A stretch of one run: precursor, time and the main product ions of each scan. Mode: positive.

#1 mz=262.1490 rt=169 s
Ion m/z|INTENSITY
115.0053|9.2
133.9166|4.0
146.1032|4.8
147.0686|3.6
147.0994|4.6
172.0777|7.1
173.0910|6.0
186.0952|13.6
187.1003|6.8
188.1133|7.4
203.1402|21.7
204.1379|3.9
206.0750|5.4
232.1034|18.8
246.1182|100.0
247.1226|17.6
248.1215|6.3
262.1467|29.3

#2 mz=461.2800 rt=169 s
Ion m/z|INTENSITY
123.0619|16.2
146.0667|11.4
148.1146|6.3
195.0658|6.3
217.1422|10.7
230.2587|9.7
235.2317|14.4
299.2347|6.5
320.8955|6.1
323.8074|13.6
343.2168|12.4
373.2340|8.5
386.2504|6.5
398.2386|13.4
416.2550|10.2
417.2497|5.7
418.1350|9.1
461.2846|100.0

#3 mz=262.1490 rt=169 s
Ion m/z|INTENSITY
77.0422|7.7
91.0567|8.6
107.0573|9.0
117.0780|7.4
118.0727|5.9
130.0609|5.8
145.0686|8.6
147.0737|5.8
186.0953|19.8
187.1001|24.9
188.1058|8.3
203.1362|35.8
205.0116|14.5
232.1001|10.9
233.1073|11.3
246.1189|100.0
247.1237|31.6
262.1520|43.4

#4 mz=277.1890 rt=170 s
Ion m/z|INTENSITY
55.9391|20.6
91.0533|12.9
117.0737|13.9
130.0760|13.2
131.0881|14.9
132.9075|100.0
133.9146|86.7
134.9138|18.7
149.9126|80.2
150.9132|64.9
150.9215|15.1
151.9267|22.8
167.9196|25.9
179.1105|25.3
198.9396|15.4
201.0497|12.6
235.1665|16.0
235.1893|11.3

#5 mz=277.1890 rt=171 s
Ion m/z|INTENSITY
91.0584|9.4
118.0877|9.5
129.0766|9.9
132.9084|95.3
133.9140|100.0
144.0868|9.7
149.9115|75.1
150.9142|47.9
150.9249|11.8
151.9286|14.5
167.9213|66.3
179.1125|29.2
189.1362|8.3
195.9157|14.7
201.0544|21.7
217.1221|15.0
235.1756|36.4
236.1789|13.8

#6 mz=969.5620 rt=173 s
Ion m/z|INTENSITY
826.3470|0.9
889.3619|0.6
969.5538|100.0

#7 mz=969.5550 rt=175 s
Ion m/z|INTENSITY
141.1034|0.6
171.0438|1.0
254.1368|1.0
283.2170|0.6
338.3011|1.1
435.2441|0.6
436.4040|0.6
567.3101|0.6
607.2251|0.5
642.6086|0.7
652.0662|0.6
670.6564|0.7
671.2872|0.5
699.3746|0.6
805.5029|0.8
880.6197|0.7
925.5228|0.7
969.5536|100.0

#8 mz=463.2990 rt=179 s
Ion m/z|INTENSITY
105.0742|2.7
112.1153|2.4
141.0622|2.4
149.0268|3.9
205.1417|2.7
234.2291|4.6
238.0847|2.9
245.0833|19.7
333.2927|2.7
345.2267|9.5
347.8246|5.8
388.2627|2.7
400.2668|4.6
418.2703|3.3
419.2753|2.4
445.2862|4.4
449.1562|6.4
463.2999|100.0

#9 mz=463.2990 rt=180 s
Ion m/z|INTENSITY
95.0886|3.8
105.0402|4.0
150.0296|4.6
162.1426|3.0
234.2269|5.8
245.0858|11.4
246.9692|3.6
301.2403|3.0
322.1560|3.3
345.2170|6.4
345.2385|4.6
346.2251|3.4
347.8262|20.3
365.8270|3.3
374.2546|3.8
400.2635|11.3
418.2756|14.9
463.2974|100.0

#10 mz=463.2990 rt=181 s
Ion m/z|INTENSITY
123.0576|7.0
137.0372|8.3
149.0232|8.4
181.1746|7.0
195.0819|5.9
222.1949|5.7
234.2307|13.7
235.1235|6.1
244.2687|7.3
245.0852|13.7
330.8361|10.5
345.2247|8.5
347.8329|16.0
363.2312|7.6
400.2706|13.8
418.2728|22.3
445.2713|8.6
463.2971|100.0

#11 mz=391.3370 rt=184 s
Ion m/z|INTENSITY
68.0534|4.4
69.0687|3.1
95.0633|96.0
96.0690|3.8
108.0835|7.4
113.0740|100.0
114.0771|7.3
124.0760|4.2
134.0658|4.2
136.0801|25.2
137.0888|2.8
151.1255|2.7
152.0818|6.4
153.0784|2.5
165.0765|3.0
175.1062|3.1
246.1132|5.3
374.2766|6.5

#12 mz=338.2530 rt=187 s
Ion m/z|INTENSITY
81.0480|34.2
91.0577|8.0
95.0635|11.3
138.0695|100.0
139.0717|6.6
156.0813|8.0
178.0624|2.7

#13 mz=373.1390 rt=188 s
Ion m/z|INTENSITY
135.0476|6.6
183.0343|14.4
211.0264|9.2
228.0478|3.7
271.0670|6.5
272.0729|3.5
282.0585|2.6
283.0647|3.0
285.0455|3.0
297.0888|8.0
299.0635|3.8
300.0705|14.3
301.0712|2.7
315.0923|3.6
325.0791|4.4
328.0655|6.2
343.0888|100.0
344.0917|13.0

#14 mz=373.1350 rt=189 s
Ion m/z|INTENSITY
127.0425|2.7
135.0505|2.3
165.0211|2.4
183.0336|13.0
211.0294|8.1
271.0648|8.2
272.0722|2.3
282.0588|4.2
283.0648|5.0
297.0807|7.3
299.0634|4.2
300.0692|9.6
315.0937|4.9
325.0807|2.9
328.0660|7.3
343.0892|100.0
344.0912|13.7
345.0967|2.1

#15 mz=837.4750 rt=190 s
Ion m/z|INTENSITY
142.0598|0.5
154.0782|0.6
230.1148|0.5
243.1249|0.6
403.2293|0.9
419.2010|1.4
567.3167|0.6
611.3245|0.8
621.4712|1.0
662.3391|1.4
721.5583|0.5
725.3762|0.5
821.6111|0.7
837.4781|100.0

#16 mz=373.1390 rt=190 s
Ion m/z|INTENSITY
127.0416|2.9
135.0477|6.3
183.0343|12.4
211.0271|9.7
228.0473|4.7
229.0534|3.9
271.0661|8.8
272.0687|2.9
282.0629|3.0
283.0669|4.7
297.0851|10.2
299.0617|6.5
300.0709|15.5
315.0957|3.3
325.0792|4.7
328.0631|5.8
343.0886|100.0
344.0940|15.0

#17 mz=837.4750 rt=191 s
Ion m/z|INTENSITY
200.1136|0.7
227.1476|0.9
257.1345|1.2
287.1407|0.8
414.2506|2.1
419.2375|1.5
458.2792|0.8
465.1406|1.6
479.2431|0.7
595.0577|0.8
615.3452|0.8
628.5332|0.9
656.5292|1.0
718.5867|1.6
720.1492|0.7
726.6590|0.9
827.1869|1.7
837.4731|100.0

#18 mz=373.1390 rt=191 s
Ion m/z|INTENSITY
135.0528|4.2
168.0111|7.6
183.0359|8.0
184.0380|4.7
211.0148|4.8
211.0314|12.1
229.0580|5.1
271.0737|10.1
282.0587|4.2
283.0635|5.4
297.0815|10.8
299.0609|8.9
300.0696|14.2
326.0889|4.9
328.0715|4.2
343.0892|100.0
344.0889|14.6
358.1070|4.9

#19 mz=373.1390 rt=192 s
Ion m/z|INTENSITY
183.0337|19.4
211.0291|19.1
214.0648|7.7
229.0564|3.7
271.0631|7.7
272.0639|6.1
283.0717|5.7
285.0390|9.3
297.0774|4.0
299.0644|8.1
300.0682|16.3
315.0886|7.3
325.0761|6.3
327.0966|3.8
328.0656|13.0
343.0898|100.0
344.0898|6.6
345.1019|4.4

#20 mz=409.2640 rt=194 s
Ion m/z|INTENSITY
77.0430|5.3
81.0458|18.3
91.0600|6.0
95.0600|5.5
95.0677|6.0
100.1001|8.9
105.0321|16.2
109.0789|6.2
129.0767|5.3
138.0689|100.0
139.0754|18.5
213.0856|5.1
219.1755|5.3
315.9062|5.5
320.3055|5.5
325.1716|10.2
362.2664|7.0
409.2657|53.6

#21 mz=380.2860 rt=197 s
Ion m/z|INTENSITY
70.0788|5.6
95.0633|77.3
96.0670|11.8
99.0333|4.4
107.0486|5.4
108.0848|33.3
113.0740|11.2
123.0719|4.4
124.0790|35.5
129.0692|6.5
134.1012|4.4
136.0796|100.0
137.0803|4.6
152.0760|75.6
153.0799|7.3
158.0099|4.7
362.2716|13.1
363.2855|4.7

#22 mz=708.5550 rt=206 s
Ion m/z|INTENSITY
126.0588|13.8
137.1364|5.9
144.0706|8.6
162.0807|46.6
163.1522|5.1
180.0919|67.8
186.0790|5.7
191.1838|7.1
192.0901|6.4
204.0918|14.2
222.1021|25.5
654.5193|7.0
672.5289|20.3
673.5354|8.5
690.5405|77.1
691.5404|23.3
692.5489|6.4
708.5526|100.0

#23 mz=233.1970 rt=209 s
Ion m/z|INTENSITY
82.0541|22.3
83.0665|14.3
91.0592|17.7
93.0472|15.4
93.0771|10.9
110.0756|100.0
119.0933|16.8
121.0458|10.3
123.1152|12.0
129.0689|12.4
135.1242|10.7
145.1064|9.9
159.1194|11.8
160.1016|11.2
161.0987|16.0
173.1393|24.8
215.1819|12.6
218.9127|10.1

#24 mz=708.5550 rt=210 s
Ion m/z|INTENSITY
126.0591|13.1
137.1342|4.3
144.0694|7.5
149.1346|5.6
162.0807|48.1
163.1516|6.2
180.0912|83.9
186.0810|5.4
191.1832|6.5
192.0908|3.1
204.0905|15.6
222.1015|23.8
672.5280|22.4
673.5330|8.1
690.5383|75.7
691.5417|31.6
692.5555|3.6
708.5496|100.0

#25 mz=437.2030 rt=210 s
Ion m/z|INTENSITY
81.0504|14.5
86.0997|3.1
95.0626|18.2
95.0874|3.5
96.0645|4.8
109.0410|4.6
113.0735|3.2
116.0847|6.7
138.0684|100.0
139.0746|4.6
191.1663|3.1
215.1399|5.1
228.1891|3.0
235.0607|3.7
242.0174|5.0
272.7541|2.7
393.2786|3.5
437.2077|54.5

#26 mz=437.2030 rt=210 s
Ion m/z|INTENSITY
81.0473|6.0
95.0638|9.2
102.0689|3.4
109.0742|4.9
112.0462|3.3
128.1094|3.5
135.0814|4.0
138.0691|100.0
139.0739|10.1
147.1228|3.0
159.1862|4.2
190.9715|5.1
273.1111|2.9
275.8942|3.1
278.9096|3.7
357.1516|3.2
426.8362|3.1
437.1995|62.0

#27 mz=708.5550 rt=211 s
Ion m/z|INTENSITY
126.0589|12.6
135.1211|4.2
137.1373|4.1
144.0706|11.8
149.1391|4.0
162.0800|51.4
163.1515|4.4
180.0913|82.1
186.0825|7.6
191.1837|9.9
204.0923|13.8
222.1027|23.0
672.5313|22.8
673.5321|11.7
690.5401|77.1
691.5446|28.7
692.5471|4.4
708.5501|100.0

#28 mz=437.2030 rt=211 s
Ion m/z|INTENSITY
80.0604|2.8
81.0344|2.4
81.0472|6.6
83.0933|4.4
95.0642|10.4
133.1124|2.4
138.0698|100.0
139.0741|4.5
156.0830|7.6
158.8914|3.8
170.0639|4.1
194.0401|2.5
198.7848|4.0
217.1528|3.2
274.1898|2.5
299.2653|2.5
304.1280|4.0
437.1983|52.1

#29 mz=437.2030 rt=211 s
Ion m/z|INTENSITY
81.0496|13.1
81.0747|6.0
83.0527|6.1
88.0753|7.9
113.0160|4.8
121.1055|5.7
124.0579|4.5
138.0738|100.0
139.0730|5.0
169.0732|5.3
170.0682|6.5
173.9328|8.6
257.8936|7.8
270.2464|7.4
299.2515|8.4
303.1389|9.7
417.0748|4.7
437.2051|73.7

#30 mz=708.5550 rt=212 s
Ion m/z|INTENSITY
126.0591|12.0
144.0713|9.5
162.0803|74.8
163.0823|3.7
163.1517|3.6
180.0908|68.2
181.0929|3.2
186.0822|3.7
191.1835|6.4
204.0914|13.8
222.1018|23.8
654.5145|4.6
672.5291|18.3
673.5294|9.9
690.5395|68.8
691.5432|23.8
692.5496|4.8
708.5511|100.0

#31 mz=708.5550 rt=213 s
Ion m/z|INTENSITY
126.0581|10.1
137.1340|3.7
144.0697|10.7
149.1356|3.0
162.0805|100.0
163.0846|5.7
163.1518|4.1
180.0913|45.9
186.0786|4.4
191.1832|6.7
192.0900|3.0
204.0918|9.1
222.1021|16.0
672.5305|11.2
673.5308|4.4
690.5394|55.1
691.5451|18.4
708.5503|70.6

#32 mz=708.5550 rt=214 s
Ion m/z|INTENSITY
95.0887|6.0
98.0635|6.2
114.0571|3.7
126.0586|14.9
135.1204|4.2
137.1367|7.2
144.0703|12.3
162.0809|100.0
163.0810|4.3
163.1535|4.5
180.0909|45.0
191.1831|4.2
204.0915|9.1
222.1039|13.5
672.5284|7.8
690.5402|26.0
691.5484|10.8
708.5560|48.3

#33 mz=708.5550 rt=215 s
Ion m/z|INTENSITY
126.0600|5.4
127.0448|2.7
144.0704|5.8
149.1376|3.2
162.0803|100.0
163.0854|4.5
163.1519|2.5
180.0907|34.7
181.0958|3.3
186.0805|3.4
201.1668|2.8
204.0933|10.4
222.1025|15.5
672.5282|9.7
673.5438|3.2
690.5408|29.1
691.5452|13.3
708.5494|43.5

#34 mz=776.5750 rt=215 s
Ion m/z|INTENSITY
88.0789|7.5
96.0842|10.5
124.0809|12.0
130.0920|7.7
142.0918|12.0
196.1024|10.3
214.1122|100.0
215.1127|10.0
232.1232|48.7
250.1287|22.3
259.8007|6.9
274.1376|23.7
722.5610|7.4
740.5680|21.6
741.5511|9.6
758.5620|49.9
759.5726|41.9
776.5778|65.3

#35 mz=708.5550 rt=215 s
Ion m/z|INTENSITY
84.0467|4.0
98.0647|3.1
108.0474|3.5
126.0604|10.5
127.0415|5.2
144.0690|9.9
149.1367|3.5
162.0811|100.0
163.0843|7.3
163.1533|3.1
180.0918|30.1
204.0934|4.1
222.1031|12.4
672.5372|8.9
673.5342|3.1
690.5449|19.9
691.5443|5.6
708.5516|26.3

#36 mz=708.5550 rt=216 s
Ion m/z|INTENSITY
84.0475|3.5
95.0887|3.7
97.0323|2.5
98.0647|2.8
126.0582|11.5
137.1348|3.3
144.0696|9.7
162.0805|100.0
163.0843|5.0
180.0918|27.2
191.1860|2.7
192.0916|2.5
204.0914|8.0
222.1019|5.4
672.5336|4.7
690.5430|13.3
691.5385|6.2
708.5551|22.2

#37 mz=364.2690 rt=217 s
Ion m/z|INTENSITY
81.0474|45.1
81.0721|2.4
82.0354|3.1
82.0471|3.9
83.0913|2.5
95.0618|11.5
138.0700|100.0
139.0676|5.1
152.0766|2.9
152.1334|2.7
156.0768|16.0
156.0879|3.8
204.0699|2.7
285.8698|2.5
289.8494|2.5
294.2115|3.0
302.1438|2.7
329.7826|2.7

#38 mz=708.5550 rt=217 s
Ion m/z|INTENSITY
84.0496|3.8
98.0659|3.3
123.1192|3.0
126.0555|6.3
127.0413|3.2
144.0695|17.7
162.0809|100.0
163.0835|10.9
163.1536|6.8
180.0904|31.6
181.0907|3.3
204.0910|7.8
222.1035|9.4
672.5312|3.9
673.5297|5.5
690.5414|18.4
691.5524|3.9
708.5537|27.2

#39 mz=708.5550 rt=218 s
Ion m/z|INTENSITY
84.0475|5.0
85.0324|2.0
93.0740|2.3
96.0455|2.0
97.0325|3.2
126.0575|7.2
127.0445|2.2
144.0708|9.7
162.0805|100.0
163.0856|4.2
175.1512|3.5
180.0913|19.3
222.1050|4.4
672.5310|4.6
690.5394|11.1
691.5386|4.5
708.5467|16.5

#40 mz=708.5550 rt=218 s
Ion m/z|INTENSITY
108.0471|5.4
126.0545|13.6
127.0420|6.8
135.1202|2.9
137.1371|6.0
144.0697|20.6
162.0796|100.0
163.0829|9.1
164.1528|4.3
180.0925|31.0
191.1835|3.1
204.0909|12.6
222.1053|7.7
654.5146|3.1
672.5402|7.4
690.5405|15.9
691.5521|10.0
708.5482|21.5

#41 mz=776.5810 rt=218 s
Ion m/z|INTENSITY
114.0969|12.6
124.0789|7.4
130.0864|15.6
142.0912|8.3
154.0896|9.7
166.0882|12.4
196.1024|18.2
214.1124|100.0
232.1228|83.2
250.1344|24.2
274.1337|14.9
292.1403|8.5
740.5626|26.4
741.5605|7.0
758.5662|53.2
759.5650|42.4
760.5829|14.6
776.5772|76.4

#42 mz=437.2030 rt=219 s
Ion m/z|INTENSITY
70.0676|3.2
95.0653|6.4
96.0757|3.3
109.0825|2.8
138.0688|10.7
138.0793|4.7
154.9926|4.1
161.1025|4.5
166.0699|3.3
233.1015|2.9
263.1432|3.4
293.2720|3.0
303.1177|4.3
303.1251|3.2
303.1407|7.1
384.1921|2.9
407.1850|6.5
437.2011|100.0

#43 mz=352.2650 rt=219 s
Ion m/z|INTENSITY
81.0480|37.0
95.0608|10.6
138.0704|100.0
139.0710|11.3
156.0821|3.9
199.9555|2.2

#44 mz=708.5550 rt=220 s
Ion m/z|INTENSITY
84.0503|6.2
98.0631|6.7
126.0497|6.1
126.0573|6.0
126.0623|4.9
127.0438|5.3
144.0652|14.4
162.0813|100.0
163.0842|9.7
180.0924|28.1
204.0909|6.1
222.1039|20.6
252.1077|4.5
654.5312|5.2
690.5233|4.9
690.5479|6.5
691.5228|5.0
708.5554|36.5

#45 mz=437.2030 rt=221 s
Ion m/z|INTENSITY
95.0640|3.1
96.0740|4.0
101.0743|2.0
124.0547|2.2
130.0661|2.1
135.1008|1.9
136.0253|2.4
138.0751|14.5
156.0803|2.7
163.1212|1.9
163.1541|2.0
165.1030|2.0
170.0963|2.2
170.9706|2.4
221.1696|3.4
303.1239|5.3
304.1227|2.4
437.2047|100.0

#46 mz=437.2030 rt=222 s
Ion m/z|INTENSITY
114.9159|1.4
122.0607|2.3
135.1277|1.8
138.0649|2.2
138.0762|9.1
165.1407|1.5
218.0588|2.9
220.1770|1.5
226.1628|1.5
233.2002|1.8
266.0012|1.7
299.8783|1.4
303.1245|12.4
319.1895|1.4
347.8425|1.6
357.1577|3.6
363.8440|1.7
437.2026|100.0

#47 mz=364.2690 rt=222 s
Ion m/z|INTENSITY
81.0481|38.1
95.0636|5.6
138.0701|100.0
139.0708|12.3
156.0802|3.8

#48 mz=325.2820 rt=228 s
Ion m/z|INTENSITY
116.0581|3.1
134.9068|10.3
192.8788|5.3
198.9241|4.0
200.9291|3.4
207.8834|8.1
209.8780|100.0
209.9263|3.8
210.7937|6.2
210.8664|2.1
210.8861|7.2
227.8848|79.4
228.8851|4.8
241.2765|2.4
245.9013|8.3
247.9064|2.7

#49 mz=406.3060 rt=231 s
Ion m/z|INTENSITY
79.0552|4.1
81.0739|4.9
108.0844|17.5
123.0713|2.9
124.0785|16.8
134.0631|70.2
135.0695|7.1
136.0789|100.0
137.0855|6.5
148.0778|4.5
150.0595|4.1
152.0752|65.5
153.0792|4.0
160.0839|2.8
187.0853|6.3
388.2919|17.5
389.2927|5.8
390.3071|3.2

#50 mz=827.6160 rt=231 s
Ion m/z|INTENSITY
136.1006|0.6
138.1237|0.6
179.1233|0.5
258.2999|0.7
341.1726|1.4
368.1993|0.6
371.1760|0.5
401.8742|0.6
541.9631|1.1
551.9651|0.7
569.5151|0.8
705.9981|0.6
717.3441|0.7
731.5669|0.6
750.5584|0.6
809.6425|0.8
810.6051|0.8
827.6249|100.0

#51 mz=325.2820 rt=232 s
Ion m/z|INTENSITY
81.0743|6.9
88.0223|4.8
91.0571|6.3
93.0780|4.7
95.0883|5.8
97.0658|3.4
111.0440|5.3
121.1071|3.1
160.0553|7.0
166.0482|2.8
198.9366|8.9
207.8842|6.9
209.8788|100.0
210.8788|27.5
227.8888|50.9
229.1017|9.5
239.1353|3.7
245.8992|7.2

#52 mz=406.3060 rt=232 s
Ion m/z|INTENSITY
91.0562|4.6
93.0719|3.4
108.0833|18.2
118.0687|2.3
123.0746|2.1
124.0797|13.9
134.0641|77.7
135.0663|3.5
136.0793|100.0
137.0856|6.0
148.0775|5.5
152.0751|70.0
153.0794|5.0
304.2412|2.3
388.2901|25.1
389.3044|2.0

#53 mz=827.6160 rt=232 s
Ion m/z|INTENSITY
156.1242|0.9
170.9733|1.0
171.0371|5.1
228.1354|1.0
236.1412|2.0
281.1525|1.1
290.1013|0.9
341.1816|1.5
391.3221|1.6
498.3242|1.3
513.8432|0.9
530.6450|1.6
604.3936|1.0
737.6413|1.3
810.6159|3.2
813.5272|2.6
818.5992|1.2
827.6265|100.0

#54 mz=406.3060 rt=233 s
Ion m/z|INTENSITY
80.0555|2.4
93.0626|3.1
106.0645|2.3
108.0843|18.9
123.0712|2.8
124.0804|12.5
134.0636|100.0
135.0694|6.8
136.0799|99.5
137.0825|9.5
148.0797|3.1
152.0753|62.1
153.0780|4.1
154.0860|2.4
160.0815|3.7
175.1025|2.4
388.2931|15.8
389.2973|4.6

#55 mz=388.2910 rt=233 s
Ion m/z|INTENSITY
108.0811|6.1
120.0880|4.9
136.0804|100.0
138.0725|5.9
138.0960|3.6
152.0779|7.5
153.0919|4.4
154.1213|5.3
160.0761|3.4
199.0770|3.6
211.1288|3.6
234.1595|3.6
270.8492|4.8
280.8341|7.0
287.8434|13.3
287.8636|32.2
316.9303|3.7
388.2896|19.2

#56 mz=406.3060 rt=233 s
Ion m/z|INTENSITY
93.0612|2.9
106.0673|4.4
108.0849|15.9
109.0884|2.4
123.0749|2.3
124.0792|16.6
134.0632|100.0
135.0686|2.7
136.0799|82.0
137.0852|9.2
152.0749|72.8
153.0782|3.4
160.0799|2.0
174.0941|3.8
388.2915|12.4
389.2999|5.9

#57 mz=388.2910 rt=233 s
Ion m/z|INTENSITY
70.0678|4.7
81.0534|5.6
109.0936|8.7
135.0872|6.9
136.0796|100.0
137.0832|6.1
138.0755|7.2
139.0830|9.2
151.1269|7.4
152.0680|9.0
239.1208|24.7
243.1318|4.9
250.8601|7.0
287.8591|14.3
289.8545|5.2
305.8629|8.7
355.1363|5.2
373.3109|6.0

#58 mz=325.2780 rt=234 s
Ion m/z|INTENSITY
88.0229|2.5
147.1245|3.1
167.0608|6.6
198.9311|3.1
209.8799|100.0
210.8803|17.8
227.8913|46.4
227.9617|2.5
228.8980|7.9
241.0493|2.9
245.9052|6.8
309.1766|2.4

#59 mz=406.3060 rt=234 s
Ion m/z|INTENSITY
106.0694|2.5
108.0853|21.6
109.0889|2.7
123.0736|2.6
124.0799|11.3
134.0638|100.0
135.0627|6.4
136.0802|77.1
137.0809|12.6
143.0898|5.1
152.0740|56.2
153.0760|3.0
161.0863|4.1
162.0908|2.5
174.0832|2.3
344.2982|3.0
370.2969|2.5
388.2899|12.2

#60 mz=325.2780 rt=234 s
Ion m/z|INTENSITY
91.0610|2.2
110.0384|2.7
207.8803|2.4
208.9763|3.5
209.8784|100.0
210.0218|3.0
210.8664|2.6
210.8834|2.5
225.8944|2.5
227.8885|33.3
245.8864|11.6
245.9012|6.1
245.9056|6.3
268.0749|2.4
280.1482|2.1

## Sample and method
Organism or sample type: Burkholderia glumae
Mass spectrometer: Xevo G2 Q-Tof
Preparation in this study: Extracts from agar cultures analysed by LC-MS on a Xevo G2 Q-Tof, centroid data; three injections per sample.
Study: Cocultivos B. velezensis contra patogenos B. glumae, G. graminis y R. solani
